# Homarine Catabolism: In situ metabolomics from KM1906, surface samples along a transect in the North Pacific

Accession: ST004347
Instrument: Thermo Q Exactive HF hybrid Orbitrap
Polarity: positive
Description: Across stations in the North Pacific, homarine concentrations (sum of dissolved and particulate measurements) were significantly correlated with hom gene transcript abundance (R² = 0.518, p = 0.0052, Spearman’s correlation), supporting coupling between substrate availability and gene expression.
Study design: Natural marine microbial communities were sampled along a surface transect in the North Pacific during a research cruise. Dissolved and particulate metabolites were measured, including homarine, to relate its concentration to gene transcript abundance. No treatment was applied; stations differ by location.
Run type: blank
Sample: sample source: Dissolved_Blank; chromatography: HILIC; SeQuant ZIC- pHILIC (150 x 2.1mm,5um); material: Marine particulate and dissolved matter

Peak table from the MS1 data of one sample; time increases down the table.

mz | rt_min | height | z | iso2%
276.920 | 18.97 | 1.4e4 | - | -
313.983 | 18.98 | 2.5e4 | - | -
136.076 | 18.98 | 1.8e4 | - | -
318.900 | 19.00 | 1.7e4 | - | -
105.070 | 19.00 | 1.6e4 | - | -
197.017 | 19.01 | 1.5e4 | - | -
172.097 | 19.01 | 1.4e4 | - | -
214.905 | 19.03 | 1.6e4 | - | -
213.279 | 19.03 | 1.5e4 | - | -
242.914 | 19.03 | 1.4e4 | - | -
312.041 | 19.04 | 1.8e4 | - | -
202.180 | 19.08 | 1.4e4 | - | -
314.886 | 19.09 | 1.5e4 | - | -
124.041 | 19.12 | 2.1e4 | - | -
127.112 | 19.12 | 1.7e4 | - | -
173.081 | 19.12 | 1.5e4 | - | -
314.147 | 19.12 | 1.4e4 | - | -
506.852 | 19.14 | 2.1e4 | - | -
475.893 | 19.14 | 2.0e4 | - | -
356.280 | 19.14 | 1.7e4 | - | -
179.064 | 19.14 | 1.4e4 | - | -
85.051 | 19.15 | 3.3e4 | - | -
479.863 | 19.15 | 2.4e4 | - | -
112.087 | 19.15 | 2.2e4 | - | -
404.859 | 19.15 | 2.0e4 | - | -
100.051 | 19.15 | 1.9e4 | - | -
353.906 | 19.15 | 1.5e4 | - | -
140.107 | 19.15 | 1.5e4 | - | -
84.081 | 19.15 | 1.5e4 | - | -
213.077 | 19.15 | 1.5e4 | - | -
170.097 | 19.15 | 1.4e4 | - | -
111.067 | 19.17 | 6.0e4 | - | -
244.933 | 19.17 | 3.3e4 | - | -
480.859 | 19.17 | 2.3e4 | - | -
159.022 | 19.17 | 2.2e4 | - | -
334.090 | 19.17 | 2.1e4 | - | -
240.142 | 19.17 | 1.9e4 | - | -
137.057 | 19.17 | 1.7e4 | - | -
216.159 | 19.19 | 1.7e4 | - | -
144.081 | 19.19 | 1.5e4 | - | -
70.041 | 19.20 | 2.0e4 | - | -
340.882 | 19.20 | 1.9e4 | - | -
227.201 | 19.20 | 1.7e4 | - | -
274.937 | 19.20 | 1.7e4 | - | -
125.107 | 19.20 | 1.4e4 | - | -
136.076 | 19.22 | 1.6e4 | - | -
340.268 | 19.22 | 1.5e4 | - | -
156.077 | 19.22 | 1.4e4 | - | -
108.045 | 19.22 | 1.4e4 | - | -
77.039 | 19.23 | 4.9e4 | - | -
86.097 | 19.23 | 2.0e4 | - | -
113.046 | 19.23 | 1.6e4 | - | -
60.058 | 19.25 | 1.9e4 | - | -
106.066 | 19.25 | 1.6e4 | - | -
109.076 | 19.25 | 1.6e4 | - | -
239.932 | 19.25 | 1.5e4 | - | -
358.878 | 19.26 | 1.5e4 | - | -
84.045 | 19.28 | 1.8e4 | - | -
93.070 | 19.29 | 2.2e4 | - | -
93.045 | 19.29 | 1.5e4 | - | -
111.117 | 19.29 | 1.5e4 | - | -
107.061 | 19.29 | 1.4e4 | - | -
189.114 | 19.31 | 1.4e4 | - | -
392.960 | 19.33 | 1.8e4 | - | -
312.041 | 19.33 | 1.5e4 | - | -
101.079 | 19.36 | 1.5e4 | - | -
151.097 | 19.37 | 1.6e4 | - | -
322.867 | 19.37 | 1.5e4 | - | -
104.107 | 19.37 | 1.5e4 | - | -
209.154 | 19.39 | 1.9e4 | - | -
127.087 | 19.39 | 1.8e4 | - | -
172.116 | 19.40 | 2.1e4 | - | -
373.947 | 19.40 | 1.6e4 | - | -
171.959 | 19.42 | 1.7e4 | - | -
157.122 | 19.42 | 1.5e4 | - | -
130.933 | 19.42 | 1.5e4 | - | -
164.971 | 19.42 | 1.4e4 | - | -
73.077 | 19.45 | 2.4e4 | - | -
60.058 | 19.45 | 1.9e4 | - | -
128.082 | 19.45 | 1.8e4 | - | -
123.081 | 19.45 | 1.4e4 | - | -
240.142 | 19.45 | 1.4e4 | - | -
178.123 | 19.47 | 1.8e4 | - | -
421.873 | 19.47 | 1.5e4 | - | -
340.866 | 19.48 | 1.9e4 | - | -
353.906 | 19.48 | 1.8e4 | - | -
125.108 | 19.48 | 1.6e4 | - | -
453.881 | 19.48 | 1.5e4 | - | -
135.067 | 19.48 | 1.4e4 | - | -
75.094 | 19.48 | 1.4e4 | - | -
440.906 | 19.50 | 1.9e4 | - | -
227.256 | 19.50 | 1.8e4 | - | -
120.972 | 19.51 | 4.3e4 | - | -
294.973 | 19.51 | 2.2e4 | - | -
302.882 | 19.51 | 1.5e4 | - | -
423.869 | 19.51 | 1.4e4 | - | -
86.097 | 19.51 | 1.4e4 | - | -
276.921 | 19.53 | 1.5e4 | - | -
169.086 | 19.54 | 1.8e4 | - | -
119.086 | 19.54 | 1.5e4 | - | -
185.154 | 19.56 | 1.8e4 | - | -
374.855 | 19.56 | 1.6e4 | - | -
380.859 | 19.56 | 1.5e4 | - | -
105.070 | 19.57 | 1.7e4 | - | -
261.121 | 19.57 | 1.6e4 | - | -
346.982 | 19.59 | 2.0e4 | - | -
289.248 | 19.59 | 1.5e4 | - | -
166.050 | 19.61 | 1.5e4 | - | -
84.045 | 19.62 | 1.7e4 | - | -
179.010 | 19.64 | 1.5e4 | - | -
193.002 | 19.65 | 2.2e4 | - | -
130.958 | 19.65 | 2.0e4 | - | -
311.945 | 19.65 | 1.4e4 | - | -
167.154 | 19.67 | 2.1e4 | - | -
157.086 | 19.67 | 1.5e4 | - | -
239.932 | 19.68 | 1.9e4 | - | -
476.891 | 19.68 | 1.7e4 | - | -
124.041 | 19.70 | 2.0e4 | - | -
121.101 | 19.70 | 1.6e4 | - | -
370.982 | 19.72 | 1.6e4 | - | -
392.960 | 19.72 | 1.6e4 | - | -
139.050 | 19.72 | 1.5e4 | - | -
242.914 | 19.72 | 1.4e4 | - | -
166.050 | 19.73 | 1.5e4 | - | -
506.853 | 19.75 | 2.0e4 | - | -
140.107 | 19.75 | 1.6e4 | - | -
72.045 | 19.75 | 1.5e4 | - | -
228.105 | 19.76 | 1.9e4 | - | -
198.944 | 19.76 | 1.6e4 | - | -
182.027 | 19.76 | 1.5e4 | - | -
159.149 | 19.78 | 1.5e4 | - | -
75.094 | 19.78 | 1.5e4 | - | -
157.086 | 19.84 | 1.5e4 | - | -
119.062 | 19.84 | 1.4e4 | - | -
266.915 | 19.87 | 1.5e4 | - | -
251.985 | 19.87 | 1.4e4 | - | -
170.154 | 19.89 | 1.4e4 | - | -
172.116 | 19.90 | 1.4e4 | - | -
198.001 | 19.92 | 1.7e4 | - | -
151.097 | 19.92 | 1.5e4 | - | -
355.368 | 19.93 | 2.1e4 | - | -
124.041 | 19.93 | 1.9e4 | - | -
294.973 | 19.95 | 2.3e4 | - | -
200.968 | 19.95 | 2.1e4 | - | -
336.326 | 19.95 | 1.7e4 | - | -
312.041 | 20.00 | 1.5e4 | - | -
125.108 | 20.00 | 1.4e4 | - | -
323.910 | 20.01 | 1.7e4 | - | -
111.117 | 20.01 | 1.6e4 | - | -
231.159 | 20.01 | 1.5e4 | - | -
76.059 | 20.01 | 1.4e4 | - | -
104.107 | 20.03 | 1.5e4 | - | -
70.041 | 20.04 | 1.7e4 | - | -
97.051 | 20.06 | 1.7e4 | - | -
412.889 | 20.06 | 1.5e4 | - | -
496.872 | 20.06 | 1.4e4 | - | -
208.935 | 20.07 | 3.5e4 | - | -
236.898 | 20.07 | 1.7e4 | - | -
392.960 | 20.07 | 1.7e4 | - | -
358.919 | 20.07 | 1.6e4 | - | -
303.903 | 20.07 | 1.5e4 | - | -
138.091 | 20.07 | 1.4e4 | - | -
179.064 | 20.09 | 1.7e4 | - | -
118.089 | 20.09 | 1.5e4 | - | -
142.123 | 20.11 | 2.3e4 | - | -
255.116 | 20.11 | 1.6e4 | - | -
211.062 | 20.11 | 1.4e4 | - | -
93.045 | 20.12 | 1.6e4 | - | -
109.076 | 20.12 | 1.6e4 | - | -
473.898 | 20.12 | 1.5e4 | - | -
85.077 | 20.14 | 4.8e4 | - | -
103.087 | 20.14 | 2.8e4 | - | -
230.916 | 20.14 | 2.7e4 | - | -
164.971 | 20.14 | 2.1e4 | - | -
188.128 | 20.15 | 1.9e4 | - | -
370.982 | 20.15 | 1.8e4 | - | -
210.930 | 20.15 | 1.7e4 | - | -
188.948 | 20.15 | 1.6e4 | - | -
124.041 | 20.17 | 2.4e4 | - | -
159.149 | 20.18 | 1.9e4 | - | -
100.025 | 20.18 | 1.4e4 | - | -
72.045 | 20.20 | 1.6e4 | - | -
379.901 | 20.20 | 1.5e4 | - | -
121.101 | 20.20 | 1.4e4 | - | -
84.045 | 20.20 | 1.4e4 | - | -
195.088 | 20.20 | 1.4e4 | - | -
318.900 | 20.23 | 1.7e4 | - | -
198.944 | 20.23 | 1.7e4 | - | -
381.880 | 20.26 | 1.7e4 | - | -
440.906 | 20.26 | 1.5e4 | - | -
117.066 | 20.26 | 1.4e4 | - | -
216.159 | 20.28 | 1.5e4 | - | -
200.201 | 20.29 | 1.4e4 | - | -
340.268 | 20.31 | 1.6e4 | - | -
171.959 | 20.33 | 1.8e4 | - | -
249.185 | 20.33 | 1.7e4 | - | -
75.094 | 20.33 | 1.5e4 | - | -
323.910 | 20.33 | 1.5e4 | - | -
179.010 | 20.33 | 1.4e4 | - | -
128.093 | 20.34 | 1.4e4 | - | -
